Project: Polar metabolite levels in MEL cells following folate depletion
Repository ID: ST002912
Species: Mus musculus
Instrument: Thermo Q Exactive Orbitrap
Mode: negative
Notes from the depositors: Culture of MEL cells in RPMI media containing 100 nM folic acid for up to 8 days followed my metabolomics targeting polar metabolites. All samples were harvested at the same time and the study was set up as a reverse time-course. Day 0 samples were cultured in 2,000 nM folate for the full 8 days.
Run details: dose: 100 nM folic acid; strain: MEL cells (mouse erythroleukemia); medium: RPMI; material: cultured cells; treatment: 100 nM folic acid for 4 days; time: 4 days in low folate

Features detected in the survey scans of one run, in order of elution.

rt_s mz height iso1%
241 252.088 5.6e4 -
241 276.932 5.2e4 -
241 252.074 3.3e4 -
243 297.918 3.5e4 -
244 127.898 2.8e4 -
246 122.968 5.5e5 -
246 96.978 4.3e5 -
246 115.040 3.9e5 -
246 245.031 9.7e4 -
246 132.057 7.5e4 -
246 257.240 4.7e4 -
246 146.966 4.0e4 -
246 127.004 3.9e4 -
246 129.015 3.8e4 -
246 220.888 3.2e4 -
246 237.150 2.7e4 -
246 177.093 2.6e4 -
247 249.063 6.7e4 -
247 348.030 2.9e4 -
249 298.914 1.0e5 -
249 225.089 4.5e4 -
249 212.003 4.2e4 -
249 193.087 3.3e4 -
249 192.104 2.8e4 -
249 353.344 2.6e4 -
250 75.009 3.5e5 -
250 223.135 3.4e4 -
250 220.147 3.3e4 -
252 320.897 7.3e4 -
252 270.253 6.2e4 -
252 244.906 5.6e4 -
252 262.130 5.6e4 -
252 125.900 5.1e4 -
252 199.134 3.9e4 -
252 159.103 2.8e4 -
253 201.089 3.0e5 10
253 103.040 1.5e5 -
253 258.922 1.1e5 -
253 256.095 8.1e4 -
253 150.042 7.0e4 -
253 95.005 3.9e4 -
253 323.151 3.4e4 -
253 166.037 2.8e4 -
253 261.150 2.8e4 -
255 152.535 4.4e4 -
255 95.011 3.8e4 -
255 279.125 3.0e4 -
255 309.281 2.8e4 -
255 138.043 2.5e4 -
256 78.967 3.9e4 -
256 227.166 3.1e4 -
256 280.237 2.6e4 -
257 116.960 5.3e5 -
257 96.978 4.5e5 -
257 232.925 3.9e5 -
257 134.062 1.8e5 -
257 310.903 1.4e5 -
257 370.870 1.1e5 -
257 292.892 6.6e4 -
257 248.081 5.9e4 -
257 233.925 5.6e4 -
257 265.036 5.1e4 -
257 254.907 4.9e4 -
257 200.174 3.8e4 -
257 186.078 3.6e4 -
257 430.837 3.5e4 -
257 371.976 3.0e4 -
257 148.953 2.7e4 -
259 116.929 4.6e5 -
259 257.968 1.3e5 -
259 94.978 9.9e4 -
259 217.120 8.5e4 -
259 117.929 6.3e4 -
259 258.146 5.0e4 -
259 307.196 4.0e4 -
259 352.069 3.8e4 -
259 351.222 2.5e4 -
260 128.036 4.5e5 -
260 262.068 3.7e4 -
260 275.169 3.7e4 -
260 141.067 3.2e4 -
260 235.135 2.7e4 -
260 212.166 2.6e4 -
262 224.057 5.8e4 -
262 220.029 4.4e4 -
262 129.015 3.9e4 -
262 303.201 3.6e4 -
262 218.114 3.5e4 -
262 170.102 3.4e4 -
262 210.114 2.6e4 -
263 160.062 2.6e5 -
263 200.003 8.4e4 -
263 192.043 5.9e4 -
263 153.020 3.5e4 -
263 341.197 3.0e4 -
263 299.150 3.0e4 -
263 185.112 2.9e4 -
263 113.061 2.7e4 -
263 130.999 2.5e4 -
263 213.114 2.5e4 -
265 189.034 5.3e5 -
265 281.100 1.7e5 -
265 155.047 1.0e5 -
265 187.109 9.3e4 -
265 134.009 6.7e4 -
265 218.114 5.9e4 -
265 129.024 4.9e4 -
265 314.137 4.6e4 -
265 191.029 3.7e4 -
265 254.080 3.2e4 -
265 107.934 3.1e4 -
265 99.045 2.8e4 -
265 296.991 2.7e4 -
265 499.202 2.7e4 -
265 141.007 2.7e4 -
265 211.017 2.5e4 -
266 103.999 2.7e5 -
266 136.020 1.9e5 -
266 177.041 8.0e4 -
266 125.901 5.8e4 -
266 306.030 4.2e4 -
266 180.016 3.6e4 -
266 151.040 3.1e4 -
266 297.048 2.6e4 -
266 140.072 2.5e4 -
268 128.036 4.8e5 -
268 237.077 7.3e4 -
268 129.015 4.9e4 -
268 327.191 3.0e4 -
268 150.002 2.7e4 -
268 143.047 2.7e4 -
269 240.086 2.4e5 -
269 296.101 2.0e5 11
269 221.094 5.4e4 -
269 316.027 4.2e4 -
269 94.972 3.6e4 -
269 219.101 3.4e4 -
269 244.131 3.2e4 -
269 268.237 3.1e4 -
269 137.967 2.5e4 -
269 212.021 2.5e4 -
271 277.019 8.0e4 -
271 244.100 4.4e4 -
271 256.060 4.1e4 -
271 265.063 3.9e4 -
271 311.151 3.8e4 -
271 279.140 2.8e4 -
272 219.015 8.2e4 -
272 381.375 4.7e4 -
272 134.895 2.9e4 -
272 164.021 2.7e4 -
272 226.961 2.5e4 -
273 96.978 4.7e5 -
273 134.048 2.8e5 -
273 168.054 1.0e5 -
273 144.103 6.7e4 -
273 279.085 6.7e4 -
273 209.990 4.3e4 -
273 358.065 4.1e4 -
273 201.078 2.9e4 -
275 122.968 5.2e5 -
275 243.013 1.2e5 -
275 164.058 7.7e4 -
275 196.011 5.1e4 -
275 77.970 4.1e4 -
275 308.297 2.7e4 -
275 164.036 2.6e4 -
276 71.014 4.4e5 -
276 135.945 2.8e5 -
276 152.981 7.8e4 -
276 92.975 7.3e4 -
276 370.957 3.6e4 -
276 176.058 2.9e4 -
278 182.992 8.7e4 -
278 178.994 5.3e4 -
278 146.083 4.7e4 -
278 168.955 3.1e4 -
278 440.142 2.7e4 -
278 381.233 2.6e4 -
279 139.002 6.0e4 -
279 99.020 6.0e4 -
279 185.013 4.2e4 -
279 237.150 3.3e4 -
279 193.087 3.0e4 -
279 395.391 2.9e4 -
279 281.177 2.6e4 -
281 96.978 4.7e5 -
281 149.046 2.3e5 -
281 288.930 1.9e5 -
281 411.043 1.1e5 -
281 322.078 7.5e4 -
281 213.125 6.1e4 -
281 515.197 5.6e4 -
281 455.161 5.5e4 -
281 186.041 4.4e4 -
281 94.956 3.5e4 -
281 320.957 3.0e4 -
281 215.093 2.9e4 -
281 99.045 2.9e4 -
282 287.042 1.9e5 -
